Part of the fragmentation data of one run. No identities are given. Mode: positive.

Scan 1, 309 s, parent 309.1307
strong (>30%): 309.130
medium (5-30%): 125.093 126.097 153.024 201.020 203.129 217.016 227.055 245.042 245.067 246.072 249.149 252.863 258.861 263.080 263.109 263.198 264.088 265.114 265.166 277.111 281.093 281.157 290.894 291.190 291.237 292.206 293.208

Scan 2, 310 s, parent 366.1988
strong (>30%): 97.068 105.068 123.039 123.081 145.103 151.040 155.083 180.977 209.081 219.057 229.121 230.083 231.048 231.178 241.118 243.104 261.060 263.153 291.067 295.015 298.143 300.199 331.193 345.164 349.149 357.172 357.206 366.200

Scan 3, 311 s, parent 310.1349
strong (>30%): 141.130 215.076 231.085 232.923 233.893 255.062 273.174 288.968 292.101 293.157 293.256 307.182 310.134
medium (5-30%): 226.126 226.764 258.064 303.129

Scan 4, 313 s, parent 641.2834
strong (>30%): 227.059 453.180 641.285
medium (5-30%): 133.102 134.108 171.106 209.048 211.103 227.126 245.070 246.072 263.078 265.150 281.094 301.094 317.107 319.114 350.110 354.221 383.214 407.245 416.165 425.247 437.208 454.192 455.287 471.189 639.344

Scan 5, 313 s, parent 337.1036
strong (>30%): 337.106
medium (5-30%): 137.062 173.115 177.002 183.038 193.078 207.139 239.078 241.888 245.067 267.116 278.203 279.098 296.320 299.306 302.876 319.181 319.228 323.676 335.180 335.221
weak (<5%): 209.990

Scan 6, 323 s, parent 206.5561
strong (>30%): 105.034
medium (5-30%): 106.037 195.047 197.011 204.053
weak (<5%): 77.039 81.037 104.950 104.995 105.074 107.035 144.995 160.987 176.994 178.972 179.001 186.048 191.135 195.156 197.043 197.187 200.044 200.993

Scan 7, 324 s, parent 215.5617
strong (>30%): 97.099 105.032 106.038 160.985 162.991 166.123 197.009 197.089 204.050
medium (5-30%): 179.000 195.045

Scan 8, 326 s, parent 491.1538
strong (>30%): 334.098
medium (5-30%): 105.032 149.059 160.989 215.017 267.051 285.061 335.103 371.081 389.094 475.106
weak (<5%): 106.041 150.065 179.001 195.118 241.037 247.060 257.070 273.080 319.057 333.193 334.058 336.098 337.178 353.074 363.078 372.089 476.106

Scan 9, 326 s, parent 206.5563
strong (>30%): 105.033 179.000 204.055
medium (5-30%): 105.066 106.034 107.043 140.013 160.989 161.948 161.976 161.999 185.981 195.048 197.012 198.021 202.018
weak (<5%): 105.966 116.136

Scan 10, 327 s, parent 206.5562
strong (>30%): 105.032 204.057
medium (5-30%): 105.009 105.870 110.862 149.059 160.992 161.133 179.010 195.052 197.009 198.013 202.009 205.019

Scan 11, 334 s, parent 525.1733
strong (>30%): 525.176
medium (5-30%): 107.087 119.079 135.078 159.117 160.999 175.094 223.138 249.184 263.143 281.151 292.888 312.834 327.842 333.093 361.280 373.174 391.971 460.683 477.260 484.338 500.262 503.198 504.986 505.360 518.301 523.219 523.322

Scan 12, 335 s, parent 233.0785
strong (>30%): 233.077
medium (5-30%): 123.056 159.029 159.120 223.102

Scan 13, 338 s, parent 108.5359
strong (>30%): 98.511
medium (5-30%): 87.005 89.508 99.529 99.548

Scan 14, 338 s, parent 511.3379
strong (>30%): 511.337
medium (5-30%): 111.070 139.034 171.101 193.123 199.063 205.127 209.070 245.111 267.158 269.226 281.168 293.212 307.088 307.184 317.125 367.224 381.188 383.185 387.215 397.209 433.944 470.316 501.051 502.144 507.522 509.309 509.705

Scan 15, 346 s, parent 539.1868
strong (>30%): 539.189
medium (5-30%): 111.082 139.036 171.103 191.105 193.122 195.101 205.089 209.087 225.114 263.075 278.067 280.967 298.978 299.164 317.230 337.104 361.093 373.204 397.772 400.182 440.702 499.206 508.540 522.367 526.365 537.295 537.332

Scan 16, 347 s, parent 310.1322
strong (>30%): 95.077 151.106 153.088 154.093 163.077 171.103 183.099 185.088 190.109 193.124 205.126 225.087 227.066 248.938 255.164 263.201 264.207 281.120 291.193 292.191 293.225
medium (5-30%): 163.108 193.092 212.864 272.900

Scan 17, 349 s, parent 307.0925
strong (>30%): 307.095
medium (5-30%): 98.102 113.059 117.093 163.108 165.085 167.894 173.152 179.114 199.113 215.134 243.057 244.142 245.192 258.854 258.999 267.070 272.881 291.201

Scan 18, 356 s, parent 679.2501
strong (>30%): 337.104 365.134
medium (5-30%): 125.094 187.085 227.136 259.213 276.148 284.197 295.193 335.210 337.225 338.107 338.206 339.095 365.055 365.287 366.135 367.141 398.698 415.229 430.941 458.236 513.050 595.725 608.370 653.427 676.408 677.376

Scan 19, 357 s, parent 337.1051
strong (>30%): 337.103
medium (5-30%): 181.121 207.096 229.088 237.157 249.140 249.190 259.053 267.122 291.003 293.154 303.226 305.202 321.237 325.125 335.217
weak (<5%): 91.121

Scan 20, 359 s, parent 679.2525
strong (>30%): 167.080 337.102 365.136 613.255
medium (5-30%): 111.076 157.102 168.106 203.141 221.108 224.960 239.069 337.223 345.246 355.208 366.139 379.243 397.249 401.152 433.224 462.245 471.354 477.979 497.332 513.336 568.338 655.339 676.344 677.418

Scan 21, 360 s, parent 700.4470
strong (>30%): 700.451
medium (5-30%): 109.064 151.113 154.133 167.103 185.072 189.115 230.135 250.132 260.129 262.156 305.137 309.136 350.397 365.140 373.263 383.221 386.138 388.207 389.248 415.226 427.201 477.278 539.238 689.287 690.914 697.395 697.431

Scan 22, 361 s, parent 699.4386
strong (>30%): 365.134 699.444
medium (5-30%): 101.059 123.078 125.102 149.093 201.102 206.120 248.198 325.211 327.182 333.680 343.153 366.145 402.133 497.406 513.303 525.493 528.360 570.361 618.789 630.307 653.330 669.070 683.390 696.417 697.357 697.414

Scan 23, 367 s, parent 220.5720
strong (>30%): 105.033 209.065 215.021
medium (5-30%): 105.101 106.033 114.059 131.001 155.039 160.986 163.077 179.002 190.093 197.008 197.053 198.007 198.959 202.012 209.035 210.065 216.033 218.069

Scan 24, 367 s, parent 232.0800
strong (>30%): 105.034 179.000 197.009 209.063 215.020
medium (5-30%): 84.086 98.104 106.032 160.993 163.067 163.877 165.090 197.070 198.013 199.009 199.175 210.073 215.105 216.026 218.069 219.031 219.137 220.040

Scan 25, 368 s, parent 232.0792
strong (>30%): 105.033 197.012 209.069 215.021
medium (5-30%): 160.991 162.128 163.076 164.079 174.896 178.997 198.010 200.064 209.038 210.073 213.109 216.023 218.068

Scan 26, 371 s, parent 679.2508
strong (>30%): 337.104 365.134
medium (5-30%): 109.062 121.101 135.083 185.037 205.118 233.148 291.183 300.137 307.154 335.057 337.054 338.100 364.800 366.139 399.295 407.197 409.269 439.312 444.297 471.318 486.031 527.148 534.668 586.405 629.316 677.334

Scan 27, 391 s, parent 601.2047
strong (>30%): 233.079 601.204
medium (5-30%): 125.097 209.153 239.155 279.154 289.893 301.166 305.129 350.188 351.214 381.065 381.096 415.201 416.370 429.752 462.205 467.831 478.583 480.166 501.294 528.763 550.771 570.647 573.800 580.772 582.337 598.333

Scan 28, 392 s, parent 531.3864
strong (>30%): 531.383
medium (5-30%): 135.120 163.073 178.130 214.046 233.157 252.904 263.198 264.087 305.248 340.716 342.225 353.168 357.229 367.189 381.137 417.883 431.293 434.857 436.017 438.340 451.521 463.019 511.194 511.374 528.786 529.360 529.423

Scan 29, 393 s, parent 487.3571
strong (>30%): 97.070 109.101 165.132 170.118 191.138 203.144 219.040 238.020 268.142 276.132 277.095 288.102 288.918 316.225 359.847 380.306 391.187 412.794 417.160 425.342 440.457 450.976 459.274 469.000 485.344
medium (5-30%): 337.106 439.309 485.400

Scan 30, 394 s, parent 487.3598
strong (>30%): 487.362
medium (5-30%): 164.005 164.064 202.001 223.129 233.075 252.129 255.063 261.068 272.211 275.160 287.140 291.150 297.182 303.183 313.257 346.179 355.268 357.271 373.171 394.325 403.145 429.283 435.324 459.321 481.298 485.294 485.347

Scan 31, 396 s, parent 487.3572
strong (>30%): 487.360
medium (5-30%): 117.091 131.088 133.058 167.067 195.115 210.987 221.135 227.232 234.189 241.161 271.147 311.234 343.107 354.146 389.032 390.251 395.176 417.347 437.158 438.203 439.154 439.259 445.273 453.072 467.354 475.305 485.253

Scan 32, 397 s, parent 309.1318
strong (>30%): 309.132
medium (5-30%): 105.034 125.024 139.989 149.011 179.088 211.166 249.140 274.073 275.162 290.171

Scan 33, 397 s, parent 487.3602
strong (>30%): 487.360
medium (5-30%): 106.075 117.084 125.093 140.062 161.092 161.118 165.126 178.116 215.123 223.066 227.236 240.898 245.151 257.162 285.976 293.219 318.200 371.046 385.305 387.215 403.332 421.768 428.815 429.257 442.021 442.281 466.209

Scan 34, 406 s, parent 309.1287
strong (>30%): 309.131
medium (5-30%): 200.859 217.011 217.196 223.096 273.227

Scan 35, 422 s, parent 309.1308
strong (>30%): 309.130
medium (5-30%): 168.149 227.148 236.888 251.118 265.215 275.206 291.873 293.318 307.259
weak (<5%): 275.272 303.372

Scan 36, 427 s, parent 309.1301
strong (>30%): 309.131
medium (5-30%): 121.061 155.106 213.045 215.038 238.079 251.131 253.034 276.877 277.848 285.139

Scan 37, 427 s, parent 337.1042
strong (>30%): 337.108
medium (5-30%): 195.021 279.241 289.897 318.851 327.399 335.185 335.236

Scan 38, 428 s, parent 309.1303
strong (>30%): 309.130
medium (5-30%): 117.086 159.967 184.991 274.931 282.897 290.853 291.156 307.182 307.213

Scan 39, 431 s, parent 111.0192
strong (>30%): 79.017 83.048 87.005 88.022 88.998 96.009 97.005 97.025 107.011 109.018
medium (5-30%): 78.932

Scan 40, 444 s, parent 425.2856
strong (>30%): 425.289
medium (5-30%): 158.906 229.127 237.053 269.137 284.812 338.690 402.761 406.751 407.306 423.323
weak (<5%): 331.182 350.799

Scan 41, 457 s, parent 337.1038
strong (>30%): 337.106
medium (5-30%): 241.217 275.262 285.230 288.052 311.884 312.247 312.845 331.310 335.225 335.284
weak (<5%): 299.865

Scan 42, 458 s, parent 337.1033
strong (>30%): 337.103
medium (5-30%): 221.191 297.216 318.176 319.242 321.313 329.377 331.219 334.817
weak (<5%): 312.665

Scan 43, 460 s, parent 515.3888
strong (>30%): 515.396
medium (5-30%): 184.074 231.088 259.121 268.928 326.297 330.856 348.134 352.824 408.722 476.855 480.742 508.303 513.358
weak (<5%): 127.054 269.889

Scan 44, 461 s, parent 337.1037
strong (>30%): 337.105
medium (5-30%): 100.957 101.070 249.074 303.304 319.206 319.295 325.262 335.192 335.298
weak (<5%): 242.862 297.157

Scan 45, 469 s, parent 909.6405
strong (>30%): 909.650
medium (5-30%): 182.895 267.161 268.820 269.039 283.031 288.968 289.093 355.158 362.181 365.200 384.211 394.206 446.706 539.283 569.387 614.413 645.409 671.335 705.642 747.405 751.319 803.828 822.488 880.876 905.498 907.488 907.626

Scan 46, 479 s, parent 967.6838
strong (>30%): 967.694
medium (5-30%): 112.947 200.010 284.815 295.124 307.911 404.793 419.240 446.297 455.121 504.270 529.390 572.765 577.240 627.872 639.462 772.525 773.383 794.903 896.137 920.365 921.604 921.995 922.583 925.314 963.732 965.683
weak (<5%): 597.987

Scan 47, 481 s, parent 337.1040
strong (>30%): 337.105
medium (5-30%): 82.944 101.057 111.011 162.905 173.131 194.129 246.941 277.881 281.839 335.179 335.220 335.301
weak (<5%): 111.132

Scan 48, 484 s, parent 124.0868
strong (>30%): 124.087
medium (5-30%): 123.964 124.146

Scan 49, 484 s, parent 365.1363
strong (>30%): 365.137
medium (5-30%): 365.071 365.227 365.269

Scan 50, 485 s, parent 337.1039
strong (>30%): 337.105
medium (5-30%): 82.943 270.892 292.265 293.158 294.024 335.218

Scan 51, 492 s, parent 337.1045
strong (>30%): 337.104
medium (5-30%): 198.863 244.840 275.193 311.114 319.196

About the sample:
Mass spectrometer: maXis
Sample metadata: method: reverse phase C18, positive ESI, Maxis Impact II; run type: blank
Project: Lululemon clothes study
